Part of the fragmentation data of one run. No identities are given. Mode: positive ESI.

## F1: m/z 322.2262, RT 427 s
303.184	100
223.049	67
149.011	67
167.022	49
131.003	42
285.174	24
267.162	22
304.187	16
185.033	14
153.007	8

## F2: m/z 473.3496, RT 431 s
303.185	100
359.211	69
223.047	69
377.220	54
322.227	54
217.126	32
167.022	32
285.174	30
131.002	25
149.011	24

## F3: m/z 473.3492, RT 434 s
303.185	100
223.047	75
359.211	69
377.221	64
322.226	57
217.127	50
167.023	48
285.173	32
112.028	32
149.012	31

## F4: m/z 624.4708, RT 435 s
622.029	100
325.235	73
322.226	28
540.007	13
322.728	11
217.127	10
359.210	6
326.238	5
223.049	5
377.220	5

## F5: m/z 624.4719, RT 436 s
622.029	100
325.235	54
322.226	13
540.005	12
558.018	5
477.990	5
322.727	4

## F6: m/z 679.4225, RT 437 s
303.186	100
359.208	32
569.409	21
375.251	17
341.200	17
285.172	16
321.198	15
304.185	13
267.165	12
360.216	12

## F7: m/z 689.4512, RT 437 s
303.184	100
387.206	54
359.213	43
405.218	28
285.171	25
321.195	22
341.200	15
304.186	13
388.215	9
406.219	9

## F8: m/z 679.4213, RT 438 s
303.184	100
359.210	56
321.193	25
285.172	25
569.409	24
375.249	23
304.188	20
341.199	20
377.220	13
267.163	12

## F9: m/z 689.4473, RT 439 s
303.183	100
359.213	62
387.205	60
321.191	34
405.213	33
341.201	25
285.173	24
267.164	23
304.186	22
388.213	15

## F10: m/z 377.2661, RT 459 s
377.268	100
337.204	35
338.213	22
167.022	20
149.010	20
319.197	18
320.200	15
356.214	12
341.193	10
339.206	9

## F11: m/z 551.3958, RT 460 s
337.205	100
374.257	49
197.118	43
319.193	27
374.757	26
338.208	25
167.023	23
149.012	21
206.122	15
131.002	12

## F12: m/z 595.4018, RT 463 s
335.188	100
317.180	70
318.183	20
336.193	13
353.196	6
319.161	5

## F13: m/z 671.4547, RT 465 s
335.190	100
317.179	68
337.204	62
318.183	19
338.208	14
393.230	14
336.193	13
319.193	12
671.462	8
355.215	8

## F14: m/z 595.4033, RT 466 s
335.189	100
317.179	74
336.194	24
318.183	19

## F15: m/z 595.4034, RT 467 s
335.190	100
317.179	69
318.180	20
336.194	19
301.197	4

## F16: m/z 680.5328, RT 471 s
353.266	100
350.256	19
231.143	14
350.759	8
354.269	7
223.048	5

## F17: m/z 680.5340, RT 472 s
353.266	100
350.257	13
231.143	12
354.270	8
350.760	5

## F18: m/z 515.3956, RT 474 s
223.049	100
331.217	69
350.255	63
167.022	54
231.140	45
387.243	42
149.011	25
313.215	21
313.275	17
121.033	14

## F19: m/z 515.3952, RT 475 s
331.215	100
223.049	71
350.258	57
387.239	44
167.023	35
231.143	33
313.204	32
350.757	25
149.009	16
405.255	15

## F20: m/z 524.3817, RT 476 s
405.212	100
313.273	58
403.215	48
347.187	22
367.200	22
241.021	21
402.218	15
164.982	14
406.216	14
329.175	13

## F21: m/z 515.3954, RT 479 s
223.048	100
350.257	100
331.215	95
231.142	52
387.247	50
313.208	36
167.024	35
295.198	29
405.256	29
131.001	29

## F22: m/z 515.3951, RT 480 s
331.215	100
350.257	85
223.049	69
387.242	60
231.145	53
313.201	40
405.250	40
332.219	36
350.760	34
167.023	27

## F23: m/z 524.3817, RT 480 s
405.217	100
313.272	93
407.206	39
239.234	39
402.217	32
403.214	30
479.255	28
241.022	23
208.995	21
461.242	21

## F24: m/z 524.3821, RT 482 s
405.214	100
313.274	83
403.211	31
241.021	30
406.218	29
402.217	28
407.211	24
209.083	23
347.186	20
314.275	19

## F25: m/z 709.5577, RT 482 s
353.266	100
379.281	97
354.269	21
380.289	21
377.267	8

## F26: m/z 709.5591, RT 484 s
379.282	100
353.266	61
380.285	21
354.270	11

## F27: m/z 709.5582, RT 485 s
379.281	100
353.266	43
380.285	21
354.269	8

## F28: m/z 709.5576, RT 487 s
379.282	100
353.266	37
380.284	21
354.269	6

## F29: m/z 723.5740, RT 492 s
379.282	100
367.282	41
380.285	23
368.285	7

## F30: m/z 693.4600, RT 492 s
337.167	100
339.164	29
335.161	26
337.109	23
338.169	23
355.190	18
211.025	17
189.005	16
367.285	15
203.022	13

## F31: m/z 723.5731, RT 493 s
379.283	100
367.282	28
380.286	20
365.103	5
369.204	5

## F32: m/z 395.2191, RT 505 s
174.989	100
189.006	54
170.994	48
203.020	45
157.015	44
148.962	42
158.995	36
185.008	33
199.026	32
177.004	31

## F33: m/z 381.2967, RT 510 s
189.005	100
170.995	79
185.010	65
174.991	54
191.002	46
199.026	43
203.020	31
130.998	29
157.013	28
140.988	25

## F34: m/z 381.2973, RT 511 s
189.005	100
185.010	91
174.989	69
203.020	48
170.993	40
130.998	37
199.026	33
191.000	32
176.984	26
381.292	26

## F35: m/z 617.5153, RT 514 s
617.517	100
540.004	49
354.195	26
355.193	20
477.991	19
558.016	17
336.187	13
337.180	11
475.991	9
415.976	9

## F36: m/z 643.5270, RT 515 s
643.527	100
184.072	10
171.014	7
641.440	5
641.931	4
339.215	3
189.036	3
155.018	3
224.944	3
175.133	3

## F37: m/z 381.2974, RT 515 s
381.297	100
189.005	73
185.010	46
170.995	42
174.989	32
203.019	26
157.016	23
199.026	21
217.034	21
187.005	20

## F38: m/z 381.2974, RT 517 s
381.296	100
185.012	73
174.990	49
189.006	47
199.027	38
170.993	36
130.999	29
142.997	26
153.023	24
161.011	22

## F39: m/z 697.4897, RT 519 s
341.307	100
339.179	39
190.999	21
337.109	19
357.196	18
342.304	16
431.235	16
337.171	16
241.073	15
195.064	15

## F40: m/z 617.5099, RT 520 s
540.007	100
617.514	78
477.993	43
558.011	42
354.198	28
415.972	28
475.993	26
413.979	20
287.957	19
393.978	17

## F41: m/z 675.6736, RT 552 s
338.342	100
184.075	31
321.316	30
339.344	24
303.305	17
184.169	10
135.116	9
282.278	8
181.158	7
153.126	6

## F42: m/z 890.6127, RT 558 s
603.532	100
604.538	42
234.052	31
235.056	14
283.022	12
605.543	10
837.565	9
123.111	8
252.067	8
630.565	8

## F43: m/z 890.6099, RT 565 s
603.532	100
604.540	49
234.053	32
836.572	10
136.073	8
887.537	6
265.247	6
109.072	5
837.577	5
838.584	4

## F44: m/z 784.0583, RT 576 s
184.071	100
617.513	18
505.328	15
621.413	13
447.291	13
175.135	11
563.386	10
389.254	9
679.443	7
185.077	7

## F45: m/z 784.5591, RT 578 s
184.073	100
617.514	19
603.533	17
447.284	12
621.412	12
185.079	11
117.086	10
157.127	9
505.332	8
389.247	8

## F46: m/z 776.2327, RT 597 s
355.071	100
299.061	60
223.063	46
359.027	38
356.070	33
371.102	22
357.066	21
167.054	19
429.088	17
225.043	16

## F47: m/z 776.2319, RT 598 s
355.072	100
359.028	71
299.062	70
285.010	50
371.103	43
223.063	40
356.073	30
360.030	23
225.043	20
303.017	19

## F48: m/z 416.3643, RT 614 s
151.075	100
191.106	27
150.067	20
416.365	17
152.080	10
177.090	5
205.121	5

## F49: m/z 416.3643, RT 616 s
151.074	100
191.106	27
150.067	23
416.364	21
152.080	16
177.091	9
192.110	5

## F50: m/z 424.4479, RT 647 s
424.452	100
200.199	14
256.266	8
228.232	4
95.082	4

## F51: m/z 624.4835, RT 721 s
622.027	100
540.007	17
558.014	6
477.991	4
393.971	4

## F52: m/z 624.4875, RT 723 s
622.029	100
540.006	12

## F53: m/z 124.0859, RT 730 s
124.086	100
107.058	11
106.065	10
108.067	9
83.061	9
105.959	6
109.080	5
84.069	5
94.063	5
111.090	4

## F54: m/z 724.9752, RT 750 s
701.962	100
703.959	31
683.948	29
582.014	22
702.967	14
711.963	12
685.947	10
644.007	8
602.007	8
723.128	8

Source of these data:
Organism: Homo sapiens
Instrument: maXis
Study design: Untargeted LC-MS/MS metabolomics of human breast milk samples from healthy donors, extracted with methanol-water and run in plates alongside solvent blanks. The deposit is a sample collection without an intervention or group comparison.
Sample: clinical group: healthy; method: positive ESI, C18 RP-UPLC, maXis Impact, 10 uL injection; extract: methanol-water (4:1); material: breast milk
Repository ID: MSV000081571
